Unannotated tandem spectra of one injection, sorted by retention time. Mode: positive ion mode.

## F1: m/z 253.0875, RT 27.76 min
peak_mz abundance
59.0131 331
137.0937 56
138.1506 148
175.0992 107
193.0363 495
195.1241 637
196.1399 253
197.2478 52
207.2448 152
208.9639 59
211.0161 433
217.1875 156
235.1647 999
236.2735 220

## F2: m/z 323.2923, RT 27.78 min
peak_mz abundance
95.0850 429
109.1008 677
113.0593 999
123.0801 385
123.1164 724
127.0750 280
137.0958 377
137.1322 680
151.1478 565
155.1063 429
165.1636 282
277.2883 445
305.2824 420
323.2916 812

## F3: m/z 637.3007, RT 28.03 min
peak_mz abundance
337.0230 63
393.0852 156
469.1154 38
525.1777 376
581.2406 999
637.3019 293

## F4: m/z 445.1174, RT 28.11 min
peak_mz abundance
300.3015 63
340.9722 105
426.4930 72
427.3365 79
429.0656 999
436.7612 20

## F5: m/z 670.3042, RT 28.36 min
peak_mz abundance
281.1942 60
296.2717 31
298.2055 64
299.2881 61
369.2714 30
585.3091 49
610.2926 30
611.5258 42
612.5439 159
613.4133 103
614.3358 442
638.8876 29
652.2137 85
653.3281 999

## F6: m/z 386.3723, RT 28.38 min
peak_mz abundance
217.0163 31
232.0728 20
242.1696 21
300.3700 37
304.2796 55
326.3476 54
327.3513 24
328.3450 35
330.3456 20
368.3899 999
369.2946 217
370.2677 23

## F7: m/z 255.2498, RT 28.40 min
peak_mz abundance
114.0450 27
123.0428 36
128.0580 38
139.0549 25
149.0348 30
150.1139 35
164.1305 26
170.1277 27
195.0919 58
199.1577 28
219.1690 189
220.1613 478
237.1597 494
238.1743 999

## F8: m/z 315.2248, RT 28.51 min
peak_mz abundance
91.8800 9
117.0696 55
128.9531 11
187.1110 23
189.1301 10
212.9074 12
213.1245 9
233.1774 8
273.9763 16
283.8672 8
285.2961 11
296.3302 89
297.3335 64
315.2260 999

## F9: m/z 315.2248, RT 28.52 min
peak_mz abundance
117.0131 155
187.1214 102
193.0782 74
203.1147 80
217.2075 62
231.1873 56
241.1501 80
243.2581 119
255.1008 84
259.1095 91
269.2048 91
296.3496 182
297.3015 999
298.2349 132

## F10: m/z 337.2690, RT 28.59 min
peak_mz abundance
95.0851 8
97.1008 17
109.1007 13
111.1160 9
123.1163 11
135.1167 7
137.1314 6
151.1480 6
165.1631 5
283.2261 9
307.2816 10
319.2948 5
337.2705 999

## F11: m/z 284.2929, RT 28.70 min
peak_mz abundance
88.0631 56
102.0304 49
152.0969 33
185.2123 31
227.0903 32
228.1532 43
242.2458 40
247.1945 44
248.2261 438
249.2131 359
265.2504 49
266.2303 782
267.2444 776
284.2900 999

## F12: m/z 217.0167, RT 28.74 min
peak_mz abundance
111.0305 78
119.0847 69
155.1511 548
156.1609 56
157.0656 999
157.9502 184
159.1194 46
161.1176 54
173.1242 547
175.0774 168
176.0236 260
189.0946 129
198.1107 40
199.0927 777

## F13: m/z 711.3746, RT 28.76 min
peak_mz abundance
369.1964 218
447.2825 58
597.4258 32
613.5466 26
651.3956 56
652.6929 124
653.4244 999
655.3762 28
692.6904 26
693.6962 51
694.6047 26
702.4541 24

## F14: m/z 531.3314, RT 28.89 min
peak_mz abundance
216.9766 104
253.2065 94
361.2670 204
443.1357 113
445.9586 146
457.2737 91
471.1530 116
472.3951 108
473.2344 212
489.2880 95
495.2650 89
496.3222 83
513.3975 999
514.4645 278

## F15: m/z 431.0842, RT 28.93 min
peak_mz abundance
303.3245 24
311.3386 35
320.9647 28
341.0074 161
342.0340 151
343.0075 999
360.9889 95
413.2967 27
415.0669 34

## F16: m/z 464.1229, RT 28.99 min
peak_mz abundance
97.1003 404
109.1007 881
111.1158 376
123.1166 999
128.9528 548
137.0955 433
179.0687 524
182.1531 901
199.1805 626
270.3144 373
310.3007 442
369.1574 401
445.3674 565
446.4091 589

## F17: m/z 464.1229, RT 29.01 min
peak_mz abundance
133.0631 53
209.1161 83
239.0970 59
251.1654 55
403.3961 142
404.3416 180
406.3674 98
417.3861 48
427.4639 115
428.4348 117
433.8428 46
445.4064 607
446.4162 999
447.2899 350

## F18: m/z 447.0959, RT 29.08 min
peak_mz abundance
85.0785 104
141.0203 300
223.0359 77
289.1793 364
307.1263 201
343.1040 69
362.2468 83
387.0995 153
389.3380 151
391.0642 90
411.5002 83
429.3391 845
430.2813 143
431.1141 999

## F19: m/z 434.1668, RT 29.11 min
peak_mz abundance
163.0601 126
237.0786 999
385.1140 20

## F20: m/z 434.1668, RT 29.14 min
peak_mz abundance
237.0127 333
385.0751 999
415.2809 28
416.5049 68
417.1224 181

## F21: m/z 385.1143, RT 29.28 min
peak_mz abundance
147.0653 36
149.0445 86
163.0601 999
181.0706 124
237.0786 47
281.0502 276
297.0450 50
299.0607 125
385.1162 35

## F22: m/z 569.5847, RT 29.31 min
peak_mz abundance
128.9531 56
164.9203 54
167.8942 24
193.0727 22
195.0934 21
228.1140 22
284.2938 542
285.2971 999
286.3004 468
379.1813 20
475.7664 21
512.4866 26

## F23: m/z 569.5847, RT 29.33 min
peak_mz abundance
284.2902 518
285.2585 999
286.2349 531

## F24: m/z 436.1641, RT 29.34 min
peak_mz abundance
123.1164 35
124.9993 48
128.9531 87
154.1224 58
163.0602 123
165.0565 62
171.1484 38
184.0721 36
237.0788 835
238.0791 272
239.0754 999
283.0464 24

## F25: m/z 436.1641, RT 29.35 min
peak_mz abundance
237.0842 124
238.1944 61
239.0575 185
386.3244 54
387.1642 999
417.4214 39
419.2147 174

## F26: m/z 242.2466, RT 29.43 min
peak_mz abundance
87.9929 46
116.1198 47
130.1105 41
144.0023 44
169.1690 53
182.1700 243
184.2165 98
186.1432 51
200.1101 66
201.0935 83
206.1464 49
212.2455 55
224.1516 526
225.1335 999

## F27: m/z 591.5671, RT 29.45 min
peak_mz abundance
306.2114 498
307.2235 999
308.2426 573
503.3273 49
505.4154 62
506.3115 54
507.1538 59
510.1110 44
531.1921 135
533.6204 63
573.4240 298
574.4144 320
575.4630 58
582.6735 48

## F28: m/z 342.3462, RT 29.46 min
peak_mz abundance
282.3146 690
298.3097 36
300.3251 153
312.3218 26
324.3249 999
325.9859 155
326.9825 137

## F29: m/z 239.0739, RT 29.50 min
peak_mz abundance
89.1144 84
133.0671 161
165.1603 97
179.1359 102
181.1367 190
182.2093 239
183.0989 140
193.2027 156
195.1772 120
196.1172 221
197.0952 130
203.2141 150
221.1305 999
222.2614 246

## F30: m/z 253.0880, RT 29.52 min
peak_mz abundance
58.9978 315
123.0964 135
137.1259 66
138.1037 130
177.0641 72
178.2020 77
193.0341 312
194.9459 571
196.1184 176
207.1472 70
211.0629 691
217.0594 189
235.1689 999
236.2434 300

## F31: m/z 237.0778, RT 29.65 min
peak_mz abundance
116.9677 115
134.9783 13
195.0358 175
207.0682 19
223.0634 17
237.0789 999

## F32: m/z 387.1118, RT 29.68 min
peak_mz abundance
149.0444 57
163.0602 999
164.0596 149
165.0566 492
181.0708 115
183.0674 51
237.0786 33
281.0501 74
282.0503 69
283.0475 315
299.0406 36
301.0580 136
368.3868 37
387.1149 133

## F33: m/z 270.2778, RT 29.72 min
peak_mz abundance
85.0824 191
99.0558 100
139.0304 184
182.0833 93
184.9479 115
196.1473 81
207.1990 130
210.2667 80
214.1407 123
224.1319 126
234.2772 177
235.2146 266
252.1121 999
253.2559 869

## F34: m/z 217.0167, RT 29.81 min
peak_mz abundance
83.0145 97
95.0987 35
115.1240 54
121.0567 53
147.1279 90
155.0117 542
156.9430 999
158.1017 64
161.1684 60
172.9622 676
175.0332 126
175.8974 219
198.1884 43
199.1147 600

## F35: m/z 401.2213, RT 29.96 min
peak_mz abundance
300.3213 41
311.3509 30
345.1538 999
346.1473 91
355.3112 38
365.3729 28
371.3316 33
383.2251 188
384.3222 73
392.6964 39

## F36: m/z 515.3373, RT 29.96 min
peak_mz abundance
128.9531 78
152.9707 30
207.8082 32
347.1411 58
350.3006 34
385.1912 56
395.3513 71
403.2008 248
420.2285 37
427.3619 32
441.2546 375
459.2641 999

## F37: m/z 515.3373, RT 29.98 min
peak_mz abundance
385.2934 25
395.4665 63
430.6602 30
441.3502 166
453.4340 32
457.3965 36
458.4239 21
459.3507 999
479.3810 54
496.5231 51
497.4594 342
498.5134 94

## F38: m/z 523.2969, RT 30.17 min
peak_mz abundance
115.0325 29
116.9346 206
192.9993 116
221.0313 141
247.0669 20
297.1569 27
309.1126 97
311.1754 25
325.1474 522
401.1989 999
505.2744 121

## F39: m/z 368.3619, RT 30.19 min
peak_mz abundance
221.1213 23
266.1128 27
308.1909 44
309.2423 31
310.3424 28
319.2271 171
322.2931 30
327.1068 33
332.2697 56
337.3933 35
340.3228 999
341.2587 35
350.2735 456
351.2192 122

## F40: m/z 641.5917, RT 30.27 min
peak_mz abundance
355.2964 222
506.3808 200
521.3503 203
556.3323 559
557.3157 399
567.5373 207
581.3742 999
582.4901 708
583.5307 264
585.5712 196
606.7756 200
611.6744 275
623.6062 913
624.4835 556

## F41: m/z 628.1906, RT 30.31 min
peak_mz abundance
223.0399 338
341.2477 238
355.1301 222
371.0552 999
445.1752 400
543.0347 110
567.4606 78
568.3724 63
569.4042 147
592.2542 82
593.1959 258
609.6373 130
610.6168 314
611.5577 160

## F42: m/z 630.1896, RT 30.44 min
peak_mz abundance
223.1020 432
357.0888 417
371.0808 615
372.1577 448
373.0797 999
447.1279 398
545.1893 622
570.3728 395
586.3790 314
594.4123 382
595.3473 687
611.6443 542
612.4955 786
613.3088 319

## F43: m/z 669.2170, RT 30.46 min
peak_mz abundance
295.3185 755
432.3552 292
571.6164 411
583.7539 387
584.4422 460
597.6130 271
609.2426 758
611.4576 999
613.4631 441
625.4667 396
626.2336 290
633.4432 546
651.6409 664
652.3213 314

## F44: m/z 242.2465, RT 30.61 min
peak_mz abundance
81.0461 71
88.0579 105
102.0832 167
128.1532 61
153.9281 99
182.0637 222
182.9346 72
184.1548 185
198.0849 79
200.1394 130
206.1986 265
207.2114 211
224.1948 616
225.1697 999

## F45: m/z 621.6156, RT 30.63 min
peak_mz abundance
294.2102 32
310.3046 494
311.3221 999
312.3095 523
561.4720 25
603.5844 64
604.6680 26

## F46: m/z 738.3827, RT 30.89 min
peak_mz abundance
329.2282 64
546.3312 50
548.2297 630
549.2548 126
638.2173 52
639.3458 63
640.3182 62
653.2236 63
654.1159 48
678.5243 70
679.7168 106
695.3562 999
720.2823 178
721.3234 85

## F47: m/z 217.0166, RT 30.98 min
peak_mz abundance
114.1164 25
115.0108 50
133.0485 39
141.1286 26
155.0185 442
157.0512 999
158.0609 114
161.1237 43
173.0456 627
174.9662 37
175.9815 192
189.0540 31
198.1760 47
199.1005 458

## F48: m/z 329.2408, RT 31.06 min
peak_mz abundance
137.0475 99
175.0718 106
177.0861 99
197.1248 148
216.9726 105
250.9914 518
252.9948 999
255.2134 371
268.2601 104
269.1805 116
299.3470 207
310.6907 292
311.3172 823
312.3690 123

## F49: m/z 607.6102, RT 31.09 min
peak_mz abundance
293.2608 34
298.2920 999
310.2546 530
323.1613 402
413.2711 44
547.4446 62
549.5234 96
551.3934 94
589.4336 133
590.6337 56
591.4149 50
598.7855 22

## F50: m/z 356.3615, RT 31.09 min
peak_mz abundance
205.9145 48
220.2259 46
223.7605 47
266.9985 414
267.7202 46
267.9982 956
268.9954 453
269.9757 56
285.0088 418
286.0094 999
287.0065 386
295.2988 189
338.3415 247
340.0411 66

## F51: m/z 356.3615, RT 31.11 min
peak_mz abundance
266.9301 177
267.9451 551
268.9647 410
270.0322 62
283.0792 65
284.9655 56
286.0176 105
295.3216 227
296.2370 105
310.3722 143
326.3222 108
328.2713 80
338.3434 999
339.2340 290

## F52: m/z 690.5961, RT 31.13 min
peak_mz abundance
184.0633 161
381.2737 259
385.2746 280
407.3730 164
549.5911 188
559.7386 226
630.5672 987
631.4037 377
632.5536 166
633.4582 284
634.3093 215
635.4415 260
672.5645 999
673.4825 956

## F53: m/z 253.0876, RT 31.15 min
peak_mz abundance
59.0173 335
138.1103 111
151.0593 75
169.0536 86
175.0128 80
193.0824 368
194.9646 874
196.1360 239
197.1190 91
207.1954 102
210.9460 616
217.2035 79
235.1545 999
236.1643 168

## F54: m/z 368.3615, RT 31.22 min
peak_mz abundance
123.0666 37
209.0272 33
239.2129 31
281.3329 64
307.3583 79
308.3519 100
309.3787 148
312.3206 40
325.3287 33
327.0786 43
332.3900 65
333.3718 36
350.3875 999
351.4071 270

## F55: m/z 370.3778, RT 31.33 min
peak_mz abundance
116.9676 133
159.0148 29
192.8965 26
195.0356 999
268.9490 62
298.2451 82
310.9960 54
316.2557 43
322.3462 42
324.3254 32
329.0071 85
340.3564 481
352.2928 26
353.0427 57

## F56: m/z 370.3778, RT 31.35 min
peak_mz abundance
195.0240 219
295.0229 151
297.3035 147
298.2726 503
310.3349 112
311.2230 96
316.3386 62
324.3504 107
329.0807 685
340.4112 999
341.3708 52
352.3791 651
353.2806 356
355.1991 52

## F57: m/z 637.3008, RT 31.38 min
peak_mz abundance
329.2417 276
330.2451 349
331.2481 88
337.0230 130
393.0852 232
469.1150 58
525.1779 484
581.2409 999
637.3024 113

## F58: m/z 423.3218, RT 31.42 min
peak_mz abundance
319.2471 91
333.3751 52
335.3632 66
351.3063 72
361.3077 108
363.3442 265
365.2313 72
377.4168 114
381.4408 72
382.2267 460
387.3489 73
404.3872 68
405.4285 999
406.2711 200

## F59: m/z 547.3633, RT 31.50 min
peak_mz abundance
262.9559 72
431.4007 66
443.3879 77
471.2848 65
473.4247 97
487.4816 249
488.5847 71
489.4781 296
501.5475 95
511.5501 85
528.6976 137
529.5135 999
530.4357 396
538.6263 95

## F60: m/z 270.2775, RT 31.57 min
peak_mz abundance
102.0146 137
116.0060 126
144.1098 81
195.1035 78
206.9601 127
210.0450 191
214.2006 89
224.1913 133
225.2075 79
228.2793 122
234.2325 154
235.2625 394
252.1648 736
253.2381 999

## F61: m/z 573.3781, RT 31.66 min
peak_mz abundance
267.0919 133
365.3719 92
379.3255 156
473.4520 155
488.0161 148
513.6123 279
514.7980 98
515.4354 448
529.5267 149
537.4623 123
538.4874 91
555.2950 999
556.4240 513
557.4821 92

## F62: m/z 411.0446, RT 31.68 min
peak_mz abundance
104.9919 66
217.0176 999
329.2420 558
355.2273 25

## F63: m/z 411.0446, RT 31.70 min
peak_mz abundance
216.9166 999
329.2004 658
338.2950 32
350.1705 22
351.2560 61
355.2844 34
368.9094 23
392.3202 129
393.2867 198

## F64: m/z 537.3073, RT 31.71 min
peak_mz abundance
104.1066 237
105.1096 11
124.9994 24
166.0628 12
181.0257 74
184.0729 101
185.0760 5
240.0990 101
241.1034 9
419.8527 8
478.8652 8
537.3088 999

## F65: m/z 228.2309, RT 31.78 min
peak_mz abundance
88.1100 131
114.1239 169
128.1048 532
155.0658 125
168.0482 130
169.2084 115
170.1974 197
172.1624 128
175.1876 182
186.0981 260
192.1307 225
193.1818 309
210.0920 999
211.0626 908

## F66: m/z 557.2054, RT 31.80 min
peak_mz abundance
183.0833 156
340.0856 152
357.3637 274
452.3933 70
472.2648 49
497.3878 81
499.3489 94
501.3892 34
521.3326 55
522.5023 73
529.4403 41
538.4332 236
539.4358 568
540.2343 999

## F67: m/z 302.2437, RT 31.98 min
peak_mz abundance
108.9454 119
134.9319 123
175.0428 96
203.1274 100
218.0854 124
232.2063 88
242.1768 147
243.1441 182
245.0745 96
257.2274 94
260.2333 169
266.2825 193
284.2084 999
285.1346 575

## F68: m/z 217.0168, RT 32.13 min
peak_mz abundance
94.0166 42
115.1200 146
116.9668 34
133.0480 111
155.0465 641
157.0449 999
170.1494 40
171.1270 41
173.0834 639
175.1928 211
176.0136 158
185.0660 36
189.1295 62
199.1524 538

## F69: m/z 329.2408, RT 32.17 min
peak_mz abundance
98.9836 71
137.0579 7
174.9909 10
183.0623 10
195.0352 43
197.0773 7
226.8857 10
255.1193 22
280.2994 21
281.3020 5
298.3095 144
299.3124 41
329.2418 999

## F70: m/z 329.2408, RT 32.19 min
peak_mz abundance
137.0148 120
183.0708 91
195.0289 160
197.0196 257
209.1105 141
250.9109 427
252.9886 645
255.2182 204
257.1785 176
280.2323 113
298.2382 604
299.2926 390
311.1837 999
312.1731 120

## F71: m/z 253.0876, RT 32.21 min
peak_mz abundance
59.0050 278
128.9428 58
138.0268 120
151.0965 72
168.9868 81
175.0143 58
179.1978 51
192.9301 394
194.9635 607
207.1204 105
210.9424 617
217.2350 175
235.1068 999
236.0817 228

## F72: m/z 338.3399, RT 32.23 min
peak_mz abundance
74.0766 72
170.1464 88
184.1238 76
198.1210 73
212.2223 65
226.2169 93
240.1844 76
247.2209 148
268.2889 63
282.2625 133
303.3354 151
320.2700 162
321.2726 387
338.3351 999

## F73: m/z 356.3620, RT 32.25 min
peak_mz abundance
90.1145 82
103.0283 65
268.0936 131
296.3606 94
300.3177 96
311.3279 71
312.2480 71
314.2727 107
321.3408 62
326.6991 149
328.4023 99
338.3514 999
339.2683 509
340.3425 73

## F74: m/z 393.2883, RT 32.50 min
peak_mz abundance
71.1028 195
113.0923 347
114.0785 231
148.9057 999
149.9337 850
150.9485 579
166.9586 194
167.9416 221
168.9837 158
263.0547 175
280.1161 741
281.1083 984
375.3204 704
376.3062 152

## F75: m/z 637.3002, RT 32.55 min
peak_mz abundance
337.0225 109
393.0852 194
469.1150 69
525.1776 455
581.2408 999
637.3020 101

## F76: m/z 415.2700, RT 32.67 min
peak_mz abundance
171.0048 131
172.0079 68
189.0154 296
190.0186 165
301.1401 470
302.1435 999
303.1458 159
415.2709 531

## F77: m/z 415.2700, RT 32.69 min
peak_mz abundance
301.1321 511
302.1370 999
303.1228 253
397.3909 100

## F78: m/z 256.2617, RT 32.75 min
peak_mz abundance
87.9957 249
102.0570 199
116.1209 110
144.1250 71
196.1451 287
197.1038 70
198.1839 89
199.0672 69
214.2193 115
220.1911 444
221.1929 581
238.1942 773
239.2014 999
256.2603 583

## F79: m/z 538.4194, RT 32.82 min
peak_mz abundance
167.9126 235
283.1010 17
371.0514 12
453.0134 25
477.3788 354
478.4767 61
479.5227 16
480.4818 11
493.8979 11
495.2861 37
505.2639 47
520.6171 114
521.4155 74
538.4132 999

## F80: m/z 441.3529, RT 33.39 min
peak_mz abundance
245.1644 25
283.0979 21
315.2512 33
339.2407 21
357.1958 29
367.3662 22
369.4227 52
381.0756 90
383.1748 52
385.1564 68
397.0785 26
405.3876 35
423.3499 999
424.4212 138

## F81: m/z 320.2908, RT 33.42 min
peak_mz abundance
106.9947 82
109.0832 104
113.1159 95
149.1409 102
164.0839 110
220.2103 79
236.2758 86
238.9917 287
260.1348 142
261.0891 194
264.3240 103
301.3563 230
302.2498 999
303.2360 340

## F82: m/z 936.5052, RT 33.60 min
peak_mz abundance
149.0230 495
193.0492 999
237.0754 75
281.1014 268
333.2053 516
473.1434 23
569.2728 62

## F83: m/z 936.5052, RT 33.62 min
peak_mz abundance
192.9775 22
237.0146 67
289.1406 31
333.2420 200
377.2336 347
429.2579 24
473.2098 240
525.2356 428
569.3491 999
613.3773 317
760.5881 20
761.3990 72
918.4239 22
919.5040 124

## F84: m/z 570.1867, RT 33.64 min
peak_mz abundance
281.0847 37
371.0777 117
372.1311 69
373.0869 277
504.9883 24
509.3945 48
521.1154 999
551.4387 22
552.4946 41
553.4126 69

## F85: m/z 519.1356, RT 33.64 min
peak_mz abundance
128.9532 283
147.0660 175
149.0445 386
222.9421 135
281.0493 999
299.0616 311
326.9658 286
344.9735 311
363.2751 443
364.2800 459
389.2989 132
415.0335 358
475.3141 907
476.3184 770

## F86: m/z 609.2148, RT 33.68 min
peak_mz abundance
184.0010 135
325.1440 96
355.0954 174
515.5519 88
524.0134 163
548.6010 191
549.4299 105
551.6172 368
564.7164 101
565.6691 142
573.4190 117
590.5571 356
591.5148 999
592.5199 425

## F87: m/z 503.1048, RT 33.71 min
peak_mz abundance
147.0653 471
149.0445 782
167.0552 54
221.0840 262
239.0945 55
281.0504 999
299.0607 455
326.9649 372
341.0169 232
344.9754 271
348.3614 572
349.3645 157
359.0277 100
415.0357 494

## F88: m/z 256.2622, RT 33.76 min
peak_mz abundance
88.0801 221
101.9713 154
123.0820 62
125.1334 68
137.1058 63
151.1522 71
172.1902 58
196.1451 91
198.1571 68
214.1985 113
220.2715 270
221.1622 588
238.2020 976
239.2571 999

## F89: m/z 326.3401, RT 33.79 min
peak_mz abundance
266.9883 10
307.2985 7
308.3021 9
326.3405 999

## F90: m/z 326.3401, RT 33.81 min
peak_mz abundance
111.0883 88
242.1634 85
250.9398 158
266.0993 114
267.1593 314
282.3239 93
284.2613 156
289.3591 69
290.2829 399
291.3151 166
298.3097 79
307.3318 107
308.2650 999
309.3517 495

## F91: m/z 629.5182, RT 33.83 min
peak_mz abundance
140.1068 73
363.2734 194
388.2816 82
431.3357 978
461.3332 87
475.3976 521
487.3981 93
500.4054 60
517.3958 667
543.4601 211
555.4598 49
556.4667 50
557.4753 66
629.5182 999

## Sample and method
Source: Homo sapiens
MS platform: LTQ Orbitrap Velos
Preparation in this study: MPLEx chloroform/methanol extraction; lipid (organic) phase dried and analysed by LC-MS/MS in positive mode on an LTQ Orbitrap Velos.
Treatment: mock infection
Method: lipidomics, positive mode
Material: Calu-3 2B4 cells
Time: 7 hours
Study: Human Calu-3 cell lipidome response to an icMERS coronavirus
